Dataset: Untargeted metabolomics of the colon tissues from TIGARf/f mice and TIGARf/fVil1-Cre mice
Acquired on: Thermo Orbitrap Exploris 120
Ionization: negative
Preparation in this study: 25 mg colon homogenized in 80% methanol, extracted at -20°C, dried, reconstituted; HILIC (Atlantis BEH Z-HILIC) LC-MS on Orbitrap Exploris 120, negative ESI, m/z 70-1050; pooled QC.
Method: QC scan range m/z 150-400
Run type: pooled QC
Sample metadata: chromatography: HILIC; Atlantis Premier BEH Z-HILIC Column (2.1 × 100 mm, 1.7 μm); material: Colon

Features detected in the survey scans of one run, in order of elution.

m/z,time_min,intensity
218.0822,2.36,4.2e3
151.0513,2.36,3.5e3
153.0670,2.36,3.3e3
155.0826,2.36,3.2e3
262.0721,2.37,3.4e3
205.0721,2.38,4.5e3
181.0506,2.38,4.1e3
255.2154,2.38,3.7e3
194.0494,2.39,1.2e4
152.0466,2.39,5.4e3
162.0422,2.39,3.5e3
238.9940,2.39,3.2e3
155.8905,2.39,3.2e3
168.9809,2.40,1.2e4
214.9239,2.40,4.5e3
213.1134,2.40,3.7e3
191.1078,2.40,3.3e3
254.1397,2.41,4.2e3
274.9617,2.42,9.2e3
176.9603,2.42,5.4e3
327.2330,2.42,4.1e3
250.9954,2.43,1.7e4
168.0137,2.43,6.9e3
175.0876,2.43,5.2e3
176.8174,2.43,3.7e3
228.7987,2.43,3.5e3
189.0669,2.44,2.5e4
216.9900,2.44,1.6e4
231.0775,2.44,1.3e4
175.0248,2.44,1.3e4
197.9302,2.44,5.0e3
230.9166,2.44,3.2e3
214.0156,2.45,1.3e4
268.9014,2.45,3.5e3
235.9966,2.45,3.3e3
169.0405,2.45,5.7e3
188.0351,2.45,5.7e3
171.0563,2.45,3.6e3
294.0934,2.46,4.6e3
187.0099,2.46,3.2e3
215.0650,2.47,1.8e4
242.0143,2.47,1.2e4
188.0461,2.47,9.0e3
196.0285,2.47,7.7e3
288.0765,2.47,6.6e3
376.0960,2.47,5.4e3
168.9801,2.48,8.7e3
262.8830,2.48,3.7e3
307.0676,2.49,9.0e3
151.0513,2.49,3.2e3
178.0180,2.50,2.2e4
225.0645,2.50,1.4e4
285.0856,2.50,1.4e4
288.0601,2.50,1.1e4
159.0928,2.50,5.5e3
261.0412,2.50,4.7e3
215.9020,2.50,4.1e3
277.1811,2.50,3.8e3
159.0662,2.50,3.3e3
178.0509,2.50,3.2e3
169.0021,2.50,3.2e3
304.9399,2.51,4.4e3
217.0356,2.51,4.3e3
285.0260,2.51,4.2e3
255.2504,2.51,3.2e3
196.9034,2.51,3.2e3
255.1964,2.53,4.0e3
224.0281,2.54,3.5e3
195.9333,2.55,1.0e4
244.9611,2.55,3.9e3
302.9165,2.55,3.2e3
276.9585,2.56,3.7e3
190.8592,2.57,4.6e3
191.0197,2.57,4.6e3
168.9817,2.57,9.1e3
213.9971,2.57,7.8e3
389.0301,2.57,4.3e3
232.8897,2.57,3.3e3
216.0819,2.58,1.4e4
183.9864,2.58,6.3e3
169.0267,2.58,6.2e3
172.0503,2.58,6.0e3
177.9057,2.58,5.7e3
162.0422,2.58,4.6e3
224.9793,2.58,4.5e3
166.0144,2.58,4.2e3
356.9639,2.58,4.1e3
317.1396,2.58,4.1e3
162.9824,2.58,4.0e3
277.2173,2.58,3.2e3
340.9341,2.58,5.6e3
154.0146,2.58,3.2e3
233.0778,2.59,3.9e3
176.9504,2.60,3.2e3
155.0827,2.61,3.7e3
251.1482,2.61,3.2e3
212.9274,2.61,8.6e3
176.9811,2.61,5.8e3
155.0237,2.61,5.6e3
229.0645,2.61,4.6e3
174.0296,2.61,4.1e3
173.0346,2.61,3.6e3
240.1604,2.61,3.5e3
172.8305,2.61,3.5e3
288.9790,2.62,1.4e4
217.0660,2.62,1.0e4
158.0347,2.62,7.0e3
328.9680,2.62,6.8e3
170.8332,2.62,6.2e3
174.9310,2.62,4.3e3
161.0105,2.62,3.9e3
396.2174,2.62,3.3e3
222.0984,2.63,2.2e4
258.0749,2.63,7.2e3
320.9968,2.63,3.2e3
357.0609,2.64,9.5e3
213.9057,2.64,6.6e3
167.9394,2.64,4.8e3
191.1078,2.64,3.6e3
192.8562,2.64,3.4e3
256.0593,2.64,3.4e3
289.9021,2.64,3.2e3
255.2505,2.64,3.1e3
236.9778,2.65,1.9e4
168.8363,2.65,4.0e3
252.8985,2.65,3.8e3
364.0869,2.66,1.5e4
367.0612,2.66,9.6e3
150.0421,2.66,4.6e3
176.0353,2.66,4.3e3
337.2052,2.66,3.5e3
316.8902,2.67,4.5e3
260.9967,2.67,4.2e3
265.9870,2.67,3.8e3
169.0506,2.67,3.6e3
312.1720,2.68,4.0e3
367.9526,2.68,3.9e3
216.0819,2.68,1.3e4
205.0720,2.68,3.5e3
163.0512,2.68,3.2e3
289.0491,2.68,3.2e3
242.0646,2.69,7.5e3
251.1273,2.69,5.1e3
245.0390,2.70,4.0e3
206.0025,2.71,7.0e3
160.0617,2.71,5.4e3
334.9382,2.71,5.3e3
177.0921,2.71,3.2e3
233.0213,2.72,2.6e4
181.0095,2.72,4.5e3
220.9811,2.72,3.4e3
213.0131,2.72,3.2e3
228.2051,2.73,3.8e3
276.9310,2.73,3.7e3
293.9323,2.74,4.1e3
268.9015,2.74,3.8e3
222.9368,2.74,3.6e3
234.8868,2.74,3.3e3
365.9555,2.75,1.2e4
151.0401,2.75,4.3e3
304.9793,2.75,4.3e3
378.9550,2.75,3.7e3
156.0125,2.76,3.2e3
216.0819,2.78,1.5e4
274.9761,2.78,5.1e3
176.0717,2.78,3.2e3
188.0176,2.78,2.8e4
160.9987,2.78,9.2e3
261.0292,2.78,7.7e3
368.9303,2.78,4.7e3
303.0810,2.79,1.4e4
201.0575,2.79,1.2e4
300.1064,2.79,1.0e4
322.0883,2.79,6.3e3
163.8965,2.79,6.0e3
178.8153,2.79,5.9e3
286.9682,2.80,9.9e3
289.9428,2.80,7.6e3
165.8944,2.80,7.1e3
207.9398,2.81,1.5e4
181.9188,2.81,1.3e4
192.9980,2.81,1.1e4
228.9861,2.81,1.1e4
338.9605,2.81,8.5e3
270.9753,2.81,8.2e3
287.9659,2.81,8.1e3
283.0408,2.81,7.7e3
208.9376,2.81,7.2e3
335.0210,2.81,7.2e3
231.0359,2.81,7.0e3
293.0231,2.81,6.9e3
157.0119,2.81,6.3e3
313.9637,2.81,6.1e3
395.0547,2.81,5.6e3
199.9785,2.81,5.4e3
275.0125,2.81,5.3e3
286.9447,2.81,4.7e3
160.9755,2.81,4.2e3
252.9629,2.81,3.9e3
394.9888,2.81,3.8e3
265.8984,2.81,3.3e3
183.9157,2.81,3.3e3
208.9842,2.81,3.2e3
253.0306,2.82,2.9e4
249.9882,2.82,2.2e4
335.0337,2.82,1.9e4
172.9469,2.82,1.9e4
206.9608,2.82,1.8e4
310.9890,2.82,1.8e4
277.0242,2.82,1.8e4
155.9521,2.82,1.7e4
392.9918,2.82,1.5e4
365.0437,2.82,1.1e4
211.0198,2.82,9.6e3
222.9689,2.82,8.7e3
369.9685,2.82,8.5e3
190.9938,2.82,8.0e3
221.0122,2.82,6.8e3
359.0269,2.82,6.8e3
395.9661,2.82,6.2e3
182.9164,2.82,5.6e3
357.0148,2.82,5.4e3
312.9860,2.82,5.3e3
256.0050,2.82,4.6e3
290.9865,2.82,4.4e3
233.9578,2.82,4.2e3
225.9576,2.82,3.8e3
192.0019,2.82,3.2e3
180.9207,2.83,9.6e3
253.0181,2.83,6.7e3
231.9606,2.83,6.6e3
173.0127,2.83,4.1e3
313.0393,2.83,3.7e3
368.9709,2.84,8.3e3
235.0450,2.84,5.7e3
168.0312,2.84,5.0e3
288.9637,2.84,4.5e3
174.9626,2.84,3.9e3
193.0095,2.84,3.7e3
169.9525,2.85,1.2e4
329.0167,2.85,1.0e4
156.0667,2.85,3.2e3
154.0874,2.85,3.2e3
345.2276,2.86,6.9e3
172.8304,2.86,3.8e3
272.0929,2.87,6.7e3
177.9057,2.87,5.5e3
162.0307,2.87,4.4e3
222.0984,2.88,6.2e3
213.1134,2.88,3.9e3
267.2330,2.88,3.3e3
169.0405,2.89,3.3e3
228.0693,2.90,1.1e4
155.0237,2.90,5.1e3
159.0305,2.90,4.9e3
292.9169,2.90,3.2e3
190.8592,2.90,3.2e3
337.2054,2.90,3.8e3
228.0775,2.90,3.6e3
286.0023,2.90,3.4e3
185.0447,2.91,5.8e3
197.1182,2.91,3.9e3
193.0716,2.93,3.6e3
270.2520,2.93,3.4e3
179.0461,2.94,3.9e3
341.9110,2.94,3.5e3
255.1964,2.95,4.2e3
282.0291,2.95,4.0e3
285.0259,2.96,4.5e3
170.9855,2.96,5.0e3
262.9760,2.96,3.2e3
163.0372,2.97,6.6e3
167.0363,2.97,5.5e3
159.8939,2.97,3.7e3
231.9783,2.98,5.3e3
252.8985,2.99,3.3e3
245.0392,2.99,3.7e3
170.0350,2.99,3.4e3
160.0616,2.99,7.4e3
177.9054,2.99,4.4e3
262.9550,2.99,3.1e3
231.0690,3.00,9.9e3
374.9195,3.00,4.2e3
312.9729,3.00,3.5e3
240.9248,3.00,3.3e3
216.0819,3.01,1.6e4
217.0661,3.01,9.3e3
268.9014,3.01,3.2e3
159.0149,3.01,3.6e3
257.9607,3.01,3.3e3
300.0393,3.02,8.5e3
178.0510,3.02,3.7e3
159.0663,3.02,3.4e3
300.9794,3.02,3.2e3
224.9622,3.03,2.7e4
210.0752,3.03,5.8e3
293.9324,3.03,4.3e3
153.0670,3.03,3.5e3
174.0301,3.04,8.1e3
296.9526,3.04,6.2e3
280.0777,3.04,6.0e3
232.0125,3.04,4.1e3
277.1811,3.04,3.4e3
201.0492,3.05,1.4e4
362.0802,3.05,5.7e3
274.0609,3.05,5.4e3
215.9019,3.05,3.6e3
368.2225,3.05,3.4e3
199.0379,3.06,4.1e3
191.9476,3.06,3.6e3
163.0613,3.06,3.5e3
169.0266,3.07,4.7e3
370.8682,3.07,4.5e3
159.0188,3.07,4.2e3
294.0652,3.07,4.0e3
217.0853,3.07,3.6e3
236.8703,3.07,3.5e3
197.9302,3.07,3.4e3
180.9237,3.08,1.0e4
239.9456,3.08,3.7e3
170.9968,3.08,3.6e3
181.0613,3.09,3.3e3
399.9792,3.10,5.5e3
211.0000,3.10,3.4e3
155.8905,3.10,3.2e3
220.9136,3.10,3.2e3
172.0503,3.11,5.9e3
282.9579,3.11,3.7e3
179.0714,3.11,4.6e3
381.9295,3.11,3.1e3
166.9145,3.13,1.0e4
383.9832,3.13,4.7e3
363.9847,3.13,3.6e3
191.9474,3.13,3.2e3
162.0561,3.14,2.1e4
177.9057,3.14,4.6e3
285.0260,3.14,3.8e3
328.0453,3.15,9.7e3
173.9706,3.15,4.0e3
378.1533,3.15,3.4e3
284.0305,3.16,4.6e3
192.9814,3.17,1.1e4
260.9968,3.17,3.3e3
252.8985,3.17,3.3e3
176.0353,3.17,3.8e3
156.9909,3.17,7.4e3
234.9216,3.17,5.4e3
369.9144,3.18,6.0e3
356.9638,3.18,3.7e3
228.0774,3.18,3.7e3
276.9585,3.18,3.2e3
238.9940,3.19,4.3e3
165.9860,3.19,3.5e3
179.9349,3.20,1.6e4
199.0335,3.20,1.2e4
272.0454,3.20,7.6e3
360.0648,3.20,6.3e3
350.1086,3.20,1.4e4
172.0147,3.20,7.0e3
278.0623,3.20,5.8e3
290.0179,3.20,4.1e3
192.9730,3.20,3.9e3
299.9269,3.20,3.2e3
168.9818,3.21,6.4e3
163.0371,3.21,5.6e3
262.9551,3.22,4.6e3
265.9869,3.22,3.3e3
154.0874,3.22,3.3e3
174.0169,3.23,9.4e3
389.0302,3.23,5.4e3
274.0181,3.23,4.7e3
368.2225,3.23,3.9e3
154.0510,3.23,3.2e3
250.0115,3.24,5.1e3
286.0020,3.24,3.4e3
169.0404,3.24,3.2e3
334.9388,3.25,6.3e3
170.0350,3.25,4.4e3
151.0513,3.25,3.3e3
257.9607,3.25,3.3e3
317.1395,3.25,3.2e3
232.9754,3.27,1.6e4
316.9788,3.27,1.4e4
359.9528,3.27,3.9e3
373.0099,3.27,5.6e3
178.8153,3.27,3.6e3
215.1290,3.28,1.5e4
202.0486,3.29,2.8e4
181.0095,3.29,4.2e3
267.2330,3.29,3.9e3
284.0517,3.30,2.8e4
265.0443,3.30,2.6e4
163.0405,3.30,1.5e4
300.0261,3.30,6.3e3
177.9054,3.30,5.4e3
218.0223,3.30,4.7e3
260.0072,3.30,4.6e3
262.0698,3.30,2.3e4
366.0544,3.30,9.9e3
238.0251,3.30,6.6e3
